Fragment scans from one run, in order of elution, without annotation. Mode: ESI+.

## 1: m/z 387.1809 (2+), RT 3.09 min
mz	Abund
79.0550	70
95.0497	31
103.0547	44
105.0704	999
121.0651	58
387.1798	87

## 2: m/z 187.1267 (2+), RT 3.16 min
mz	Abund
55.0551	133
83.0861	149
88.0222	999
100.0761	128
114.0555	106
187.1267	936

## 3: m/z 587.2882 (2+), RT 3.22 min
mz	Abund
136.0759	106
196.0989	39
210.1152	50
211.1230	130
224.1308	50
225.1386	37
299.1390	144
301.1551	43
343.1652	496
462.2032	106
463.2101	50
464.2181	156
465.2254	75
587.2862	999

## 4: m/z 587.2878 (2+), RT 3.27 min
mz	Abund
136.0758	171
196.0993	45
210.1152	67
211.1230	149
223.1227	36
224.1308	61
225.1384	44
239.1544	45
299.1388	46
343.1653	719
462.2022	48
464.2183	136
465.2263	67
587.2863	999

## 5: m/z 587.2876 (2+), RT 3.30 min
mz	Abund
136.0757	209
196.0992	59
209.1069	37
210.1150	91
211.1229	199
223.1227	45
224.1307	73
225.1384	62
239.1543	60
343.1652	880
462.2025	40
464.2177	135
465.2250	71
587.2861	999

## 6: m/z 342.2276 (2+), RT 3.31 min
mz	Abund
67.0551	154
69.0707	184
81.0705	151
85.0292	290
86.0971	964
91.0545	94
132.1021	677
147.1170	111
193.1226	272
210.1489	161
278.2114	648
296.2216	230
324.2168	999
342.2271	546

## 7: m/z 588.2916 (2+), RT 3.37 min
mz	Abund
136.0757	154
137.0793	37
196.0989	32
210.1145	52
211.1225	115
212.1264	68
224.1299	47
225.1362	52
239.1537	32
343.1651	390
344.1683	520
465.2215	117
466.2294	51
588.2894	999

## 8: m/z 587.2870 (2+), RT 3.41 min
mz	Abund
136.0758	248
196.0996	63
209.1071	32
210.1150	89
211.1230	192
223.1228	46
224.1307	79
225.1386	66
239.1543	66
343.1651	999
464.2182	134
465.2259	71
587.2861	983

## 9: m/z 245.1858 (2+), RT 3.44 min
mz	Abund
69.0707	42
86.0971	999
132.1021	48
199.1807	40
209.1169	39
245.1859	147

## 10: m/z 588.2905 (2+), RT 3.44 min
mz	Abund
136.0758	179
137.0793	57
196.0990	36
210.1142	63
211.1223	153
212.1264	81
224.1293	62
225.1363	67
239.1541	34
343.1652	462
344.1684	612
465.2215	120
466.2295	55
588.2895	999

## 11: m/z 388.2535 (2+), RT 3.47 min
mz	Abund
55.0551	58
60.0817	49
67.0551	83
81.0703	55
85.0291	211
89.0603	612
95.0861	94
96.0897	40
109.1014	45
133.0860	436
177.1122	131
209.1911	33
371.2274	999
388.2518	292

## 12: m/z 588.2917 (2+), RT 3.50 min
mz	Abund
136.0758	168
137.0794	51
196.0989	33
210.1145	57
211.1224	145
212.1264	85
224.1294	59
225.1369	58
226.1417	33
343.1653	432
344.1685	569
465.2220	104
466.2286	44
588.2896	999

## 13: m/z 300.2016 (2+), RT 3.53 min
mz	Abund
81.0705	30
85.0290	90
89.0603	497
90.0556	130
133.0860	408
177.1125	138
193.1221	60
236.1648	83
282.1696	104
282.2802	36
283.1751	999

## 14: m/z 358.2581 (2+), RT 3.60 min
mz	Abund
60.0817	50
67.0551	136
69.0707	34
79.0549	36
81.0706	211
84.0815	262
85.0291	99
85.0847	91
95.0861	206
130.0867	50
137.1326	141
155.1431	134
340.2101	56
358.2589	999

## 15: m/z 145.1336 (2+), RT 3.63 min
mz	Abund
60.0452	50
69.0706	160
72.0452	114
78.2472	41
86.0971	999
128.1072	706
145.1336	778

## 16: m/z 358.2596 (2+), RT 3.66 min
mz	Abund
60.0817	66
67.0550	166
69.0708	42
81.0706	215
84.0815	299
85.0291	126
85.0847	93
95.0861	245
130.0862	56
137.1326	152
155.1432	142
322.2219	42
340.2119	55
358.2585	999

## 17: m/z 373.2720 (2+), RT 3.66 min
mz	Abund
81.0706	131
85.0291	347
91.0549	128
97.0289	159
105.0703	156
127.0392	181
133.1013	113
145.0496	113
147.1168	163
187.1442	111
193.1223	244
211.1323	133
355.2632	999
373.2740	689

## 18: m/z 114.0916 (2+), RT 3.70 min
mz	Abund
55.0551	16
68.0503	5
69.0706	54
72.0452	5
72.0815	16
79.0549	72
96.0814	50
97.0655	17
114.0917	999

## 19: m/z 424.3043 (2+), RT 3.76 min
mz	Abund
95.0862	65
105.0700	92
143.0856	77
155.0858	66
169.1021	65
245.1532	97
271.1696	171
317.2263	85
335.2368	340
353.2475	999
371.2585	521
389.2686	779
407.2793	131
424.3071	576

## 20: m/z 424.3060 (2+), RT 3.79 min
mz	Abund
81.0708	59
105.0709	60
143.0861	69
157.1017	58
245.1537	81
253.1591	66
271.1689	156
317.2259	81
335.2373	317
353.2476	999
371.2584	453
389.2688	630
407.2778	83
424.3076	518

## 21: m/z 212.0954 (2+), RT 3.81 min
mz	Abund
54.1312	6
58.0660	54
70.0658	7
72.0816	35
88.0765	16
89.0605	30
90.0921	35
107.8886	6
123.0114	32
133.0863	19
168.0694	9
195.1230	45
209.5209	6
212.0952	999

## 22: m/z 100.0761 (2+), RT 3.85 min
mz	Abund
55.0551	17
56.0503	132
57.0707	6
70.0659	9
72.0816	24
82.0658	40
100.0762	999

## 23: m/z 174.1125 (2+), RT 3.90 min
mz	Abund
58.0660	35
72.0452	59
72.0816	352
73.0487	35
73.0849	271
86.0971	184
90.0558	33
114.0917	390
114.1110	69
115.0952	999
128.1073	115
131.1181	254
132.1218	790

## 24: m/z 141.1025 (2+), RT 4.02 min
mz	Abund
77.7355	104
77.7878	106
77.8557	82
77.9470	91
82.0661	409
84.9621	93
85.0221	89
85.0513	105
99.0922	999
123.0920	618
124.0750	90
131.5543	81
138.5690	78
141.1023	911

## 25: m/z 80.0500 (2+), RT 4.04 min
mz	Abund
53.0395	18
80.0502	999

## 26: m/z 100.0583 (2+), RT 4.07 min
mz	Abund
55.0551	98
56.0504	999
72.0815	104
82.0658	310

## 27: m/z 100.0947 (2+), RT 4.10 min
mz	Abund
55.0551	102
56.0504	999
57.0707	43
72.0815	135
82.0658	353

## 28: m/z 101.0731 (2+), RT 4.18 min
mz	Abund
56.0504	657
56.0584	172
57.0537	999
73.0849	144
83.0691	476

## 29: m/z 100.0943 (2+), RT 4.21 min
mz	Abund
55.0551	130
56.0504	999
72.0816	88
82.0657	281

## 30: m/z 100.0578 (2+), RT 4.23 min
mz	Abund
55.0551	102
56.0504	999
72.0815	131
82.0658	317

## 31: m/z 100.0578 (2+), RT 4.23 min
mz	Abund
55.0552	113
56.0504	999
72.0816	131
82.0659	326

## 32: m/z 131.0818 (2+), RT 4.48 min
mz	Abund
70.0296	35
70.0659	213
88.0764	999
114.0553	40
131.0815	125

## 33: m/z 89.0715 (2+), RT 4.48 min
mz	Abund
72.0452	999
89.0716	134

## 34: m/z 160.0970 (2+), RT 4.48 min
mz	Abund
55.0550	110
58.0660	174
71.0499	81
72.0816	999
90.0556	280
100.0762	36
101.0796	105
104.0711	140
112.0760	60
114.0916	496
118.0866	370
142.0864	101
160.0970	71

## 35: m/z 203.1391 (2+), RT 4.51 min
mz	Abund
84.0814	67
86.0970	999
125.1073	78
126.0913	129
143.1183	46
185.1289	119
203.1392	78

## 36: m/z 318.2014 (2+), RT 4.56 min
mz	Abund
58.0661	35
70.0659	153
72.0452	73
72.0815	116
86.0970	67
100.0762	999
114.0917	101
171.1487	53
173.1286	43
212.1758	103
230.1864	341
259.1652	37
300.1922	73
318.2025	902

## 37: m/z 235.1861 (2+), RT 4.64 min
mz	Abund
70.0659	432
81.0455	100
82.0533	304
83.0611	214
93.0454	173
95.0611	34
110.0717	999
162.1027	81
166.0611	76
207.1240	81

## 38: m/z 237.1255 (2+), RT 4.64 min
mz	Abund
70.0659	51
71.0694	33
81.0455	14
82.0532	35
83.0565	17
83.0613	25
93.0452	20
110.0717	105
111.0755	61
112.0786	20
120.0812	34
166.0867	26
209.1308	14
237.1244	999

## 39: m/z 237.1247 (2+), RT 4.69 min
mz	Abund
70.0660	56
71.0692	28
81.0455	17
82.0535	41
83.0559	19
83.0614	28
84.0646	15
93.0454	25
110.0716	129
111.0754	72
112.0790	20
120.0810	23
166.0864	33
237.1243	999

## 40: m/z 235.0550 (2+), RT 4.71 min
mz	Abund
70.0659	353
81.0453	92
82.0533	283
83.0611	194
93.0453	151
110.0717	999
121.0400	41
162.1026	72
166.0610	57
207.1243	61

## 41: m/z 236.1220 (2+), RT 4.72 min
mz	Abund
70.0660	62
71.0692	29
81.0455	20
82.0533	48
83.0564	17
83.0613	34
84.0644	20
93.0453	24
94.0488	16
110.0717	133
111.0754	93
163.1066	16
208.1266	16
236.1221	999

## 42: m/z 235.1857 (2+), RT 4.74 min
mz	Abund
70.0659	349
81.0454	125
82.0532	289
83.0610	232
93.0453	197
110.0717	999
162.1027	81
166.0607	55
207.1235	64

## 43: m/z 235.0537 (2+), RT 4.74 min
mz	Abund
70.0659	385
81.0455	106
82.0532	283
83.0610	225
93.0453	172
110.0716	999
121.0398	33
162.1025	66
166.0610	44
207.1243	47

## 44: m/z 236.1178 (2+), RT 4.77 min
mz	Abund
70.0659	468
71.0693	221
81.0453	107
82.0534	346
83.0560	150
83.0613	226
84.0642	124
93.0453	184
94.0488	133
110.0717	999
111.0754	710
163.1062	130
167.0649	100
208.1272	147

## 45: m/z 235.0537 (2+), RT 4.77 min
mz	Abund
70.0659	385
81.0455	94
82.0533	269
83.0611	232
93.0453	154
110.0717	999
121.0398	31
138.0661	32
162.1025	88
166.0614	74
207.1241	75

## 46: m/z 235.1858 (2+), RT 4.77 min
mz	Abund
70.0659	397
81.0453	124
82.0532	311
83.0610	215
93.0453	187
95.0610	30
110.0717	999
121.0399	31
121.0768	35
162.1029	86
166.0610	85
207.1241	88

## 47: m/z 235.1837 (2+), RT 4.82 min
mz	Abund
70.0660	327
81.0454	96
82.0533	268
83.0611	206
93.0453	163
110.0717	999
138.0662	32
162.1026	96
166.0607	85
207.1237	86
217.1092	32

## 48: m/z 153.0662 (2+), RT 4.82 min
mz	Abund
53.0395	10
54.1255	7
78.0346	8
80.0502	31
84.9885	8
92.0500	101
96.0448	10
108.0448	65
110.0605	78
122.0243	8
126.0550	66
135.0550	19
136.0395	57
153.0659	999

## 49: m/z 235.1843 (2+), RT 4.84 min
mz	Abund
70.0660	364
81.0455	96
82.0533	301
83.0611	214
93.0454	170
110.0717	999
162.1030	68
166.0614	56
207.1236	54

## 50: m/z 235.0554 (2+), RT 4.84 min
mz	Abund
70.0660	375
81.0455	111
82.0533	309
83.0610	224
93.0454	186
110.0717	999
121.0401	35
162.1028	71
166.0619	46
207.1246	67

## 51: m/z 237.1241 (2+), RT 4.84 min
mz	Abund
70.0659	57
71.0694	24
82.0533	38
83.0566	20
83.0613	26
84.0645	15
93.0451	29
110.0717	133
111.0753	74
112.0792	21
120.0812	17
166.0859	21
209.1312	14
237.1243	999

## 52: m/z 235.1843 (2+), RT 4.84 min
mz	Abund
70.0659	388
81.0455	108
82.0533	281
83.0611	232
93.0454	175
95.0611	31
110.0717	999
121.0399	33
162.1027	74
166.0612	63
207.1242	71

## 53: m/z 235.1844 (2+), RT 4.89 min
mz	Abund
70.0659	405
81.0455	107
82.0533	303
83.0611	232
93.0454	169
110.0717	999
121.0399	37
162.1023	89
166.0613	89
207.1242	103
217.1084	38

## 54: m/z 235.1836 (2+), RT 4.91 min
mz	Abund
70.0660	386
81.0454	111
82.0533	291
83.0611	216
93.0454	185
110.0717	999
162.1026	91
166.0612	91
207.1239	82

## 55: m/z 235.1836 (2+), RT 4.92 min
mz	Abund
70.0660	364
81.0454	115
82.0533	272
83.0611	222
93.0454	163
110.0717	999
162.1029	90
166.0613	72
207.1245	86

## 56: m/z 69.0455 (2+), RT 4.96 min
mz	Abund
69.0455	999

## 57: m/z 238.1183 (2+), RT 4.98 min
mz	Abund
70.0659	468
98.0606	96
125.0712	81
137.0709	31
165.1026	48
167.1179	85
193.0975	33
195.1130	999
238.1188	550

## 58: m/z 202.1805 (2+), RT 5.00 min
mz	Abund
57.0708	11
58.0660	32
62.0609	76
77.9451	11
78.7841	11
78.8219	10
84.0815	50
85.0654	30
86.0850	10
86.0974	47
86.1063	12
102.0919	213
107.8802	12
202.1803	999

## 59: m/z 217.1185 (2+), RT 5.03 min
mz	Abund
69.0709	271
70.0661	221
72.0818	330
84.0816	180
84.4616	85
86.0971	844
100.0763	211
114.0918	810
128.1073	571
131.0558	74
131.1180	906
145.1335	999
146.1374	83
199.1439	72

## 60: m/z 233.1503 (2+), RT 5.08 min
mz	Abund
56.0505	60
70.0659	63
74.0608	384
81.0456	76
86.0970	999
120.0659	33
132.1023	129
187.1442	126
205.1091	69
215.1445	133
233.1493	260

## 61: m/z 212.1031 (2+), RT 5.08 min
mz	Abund
58.0661	78
70.0659	216
72.0817	60
90.0918	42
123.0112	52
125.0712	400
153.0664	45
195.0766	999

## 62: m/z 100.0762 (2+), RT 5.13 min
mz	Abund
55.0551	15
56.0504	138
57.0707	8
72.0816	14
82.0659	38
100.0763	999

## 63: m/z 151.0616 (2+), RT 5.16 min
mz	Abund
55.0300	18
67.0299	10
82.0406	30
94.0406	61
110.0353	151
151.0616	999

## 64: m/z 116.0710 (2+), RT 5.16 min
mz	Abund
55.0187	132
55.0551	67
57.0343	35
70.0659	504
70.7031	22
71.0499	485
74.9974	20
78.2745	21
78.2860	23
81.8031	22
89.5871	22
98.0605	275
99.0445	274
116.0709	999

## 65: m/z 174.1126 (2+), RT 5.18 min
mz	Abund
56.0504	36
100.0763	999
128.1072	41
157.0972	36

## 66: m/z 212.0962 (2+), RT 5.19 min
mz	Abund
70.0659	197
125.0712	379
153.0661	41
195.0766	999
212.0951	272

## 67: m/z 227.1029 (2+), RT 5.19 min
mz	Abund
70.0659	832
71.0692	107
84.0450	314
85.0483	46
125.0710	95
181.0972	396
182.1008	155
209.0921	999
210.0955	801
227.1024	127

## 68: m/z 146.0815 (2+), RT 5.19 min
mz	Abund
58.9961	175
71.7300	162
76.0401	163
78.0976	184
78.1220	176
85.3025	170
85.3574	190
85.3911	182
90.0559	999
100.0222	934
107.8799	202
130.8504	246
152.6169	182
152.6297	213

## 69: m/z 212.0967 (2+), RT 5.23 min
mz	Abund
70.0659	187
125.0712	374
153.0661	45
195.0766	999
212.0952	163

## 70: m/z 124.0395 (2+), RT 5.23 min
mz	Abund
53.0395	10
78.0346	51
80.0502	140
96.0450	67
124.0396	999

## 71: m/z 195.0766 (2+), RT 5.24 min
mz	Abund
70.0659	481
120.0445	71
125.0712	862
153.0659	254
195.0765	999

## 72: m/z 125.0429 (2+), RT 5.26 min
mz	Abund
70.0660	22
79.0379	28
80.0502	37
81.0535	120
96.0449	14
97.0483	70
107.0608	70
125.0431	999

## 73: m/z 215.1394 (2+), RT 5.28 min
mz	Abund
55.0551	87
70.0659	301
72.0816	534
116.0709	999
215.1394	251

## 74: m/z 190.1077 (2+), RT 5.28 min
mz	Abund
60.0452	68
84.0813	239
85.0656	306
86.0606	237
102.0919	300
116.0500	300
130.0865	269
144.0446	132
144.1020	999
144.1379	272
148.0974	237
162.0549	471
172.0966	711
190.1081	547

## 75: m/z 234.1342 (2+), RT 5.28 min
mz	Abund
74.0606	167
79.0547	54
81.0708	125
86.0972	177
87.1004	130
90.0555	821
104.0709	172
109.0655	57
186.0754	103
198.1127	471
206.1104	55
216.1229	569
217.1079	60
234.1322	999

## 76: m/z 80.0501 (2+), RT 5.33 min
mz	Abund
53.0395	17
80.0502	999

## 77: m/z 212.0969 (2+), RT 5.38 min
mz	Abund
70.0659	186
125.0712	351
153.0658	48
195.0766	999
212.0970	106

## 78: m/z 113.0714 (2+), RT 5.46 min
mz	Abund
68.0503	120
70.0296	42
95.0610	999
113.0713	646

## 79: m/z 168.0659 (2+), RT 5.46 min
mz	Abund
67.0550	62
94.0657	149
106.0656	38
122.0604	80
150.0551	999
168.0656	382

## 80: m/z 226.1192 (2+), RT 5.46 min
mz	Abund
70.0659	507
84.0451	226
110.0717	80
125.0710	47
156.0769	57
180.1132	33
181.0972	313
209.0922	999
226.1190	300

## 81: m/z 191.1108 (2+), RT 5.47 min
mz	Abund
57.0708	39
67.0551	60
68.0582	62
84.0814	103
85.0655	153
85.0847	174
86.0687	200
102.0916	128
103.0951	187
144.1021	149
145.1055	999
148.0975	45
149.1009	160
191.1109	181

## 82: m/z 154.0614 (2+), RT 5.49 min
mz	Abund
68.0139	196
69.0456	25
81.0341	12
95.0246	215
95.0609	18
110.0715	21
113.0349	7
136.0506	201
154.0612	999

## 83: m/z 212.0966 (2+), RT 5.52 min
mz	Abund
70.0659	225
125.0712	422
153.0660	60
195.0766	999
212.0955	120

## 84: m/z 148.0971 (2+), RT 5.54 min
mz	Abund
60.0452	221
67.0552	205
70.0660	83
71.0500	205
85.0271	89
85.0655	999
88.0764	724
88.9686	72
102.0919	194
106.0866	110
107.8877	87
130.0865	739
131.5555	70
148.0968	679

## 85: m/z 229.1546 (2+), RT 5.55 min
mz	Abund
70.0659	999
84.0453	40
86.0970	217
116.0709	385
211.0967	93
229.1547	490

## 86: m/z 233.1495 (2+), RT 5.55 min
mz	Abund
56.0503	150
57.0345	47
70.0659	39
74.0608	999
86.0971	395
125.0714	45
132.1021	279
136.0509	90
187.1443	258
205.1087	276
215.1399	113
233.1486	331

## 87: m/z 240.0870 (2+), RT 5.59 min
mz	Abund
67.0549	13
70.7013	11
86.2826	11
94.0658	73
122.0604	57
123.0681	218
138.0546	35
148.0759	10
150.0550	195
166.0866	15
177.0653	14
194.0814	243
222.0744	14
240.0855	999

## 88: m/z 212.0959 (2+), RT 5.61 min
mz	Abund
70.0659	203
125.0712	428
153.0658	73
195.0765	999
212.0950	224

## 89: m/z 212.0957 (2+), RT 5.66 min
mz	Abund
70.0659	223
125.0712	460
153.0660	90
195.0766	999
212.0950	349

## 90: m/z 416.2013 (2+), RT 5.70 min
mz	Abund
67.0552	57
70.0659	110
84.0451	107
84.0815	78
85.0655	193
102.0919	62
116.0710	77
144.1019	372
189.1231	32
190.1074	999
227.1026	295
416.1997	34

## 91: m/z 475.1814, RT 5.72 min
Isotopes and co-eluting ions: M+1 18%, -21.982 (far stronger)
mz	Abund
249.0847	999
475.1795	230

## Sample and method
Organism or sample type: Homo sapiens
Mass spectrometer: Thermo Q Exactive HF hybrid Orbitrap
Time: infancy
Material: feces
Clinical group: not peanut allergic (tolerant)
This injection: chromatography: HILIC; SeQuant ZIC-pHILIC (150 x 2.1 mm,5um); allergic infant: Tolerant infant
Data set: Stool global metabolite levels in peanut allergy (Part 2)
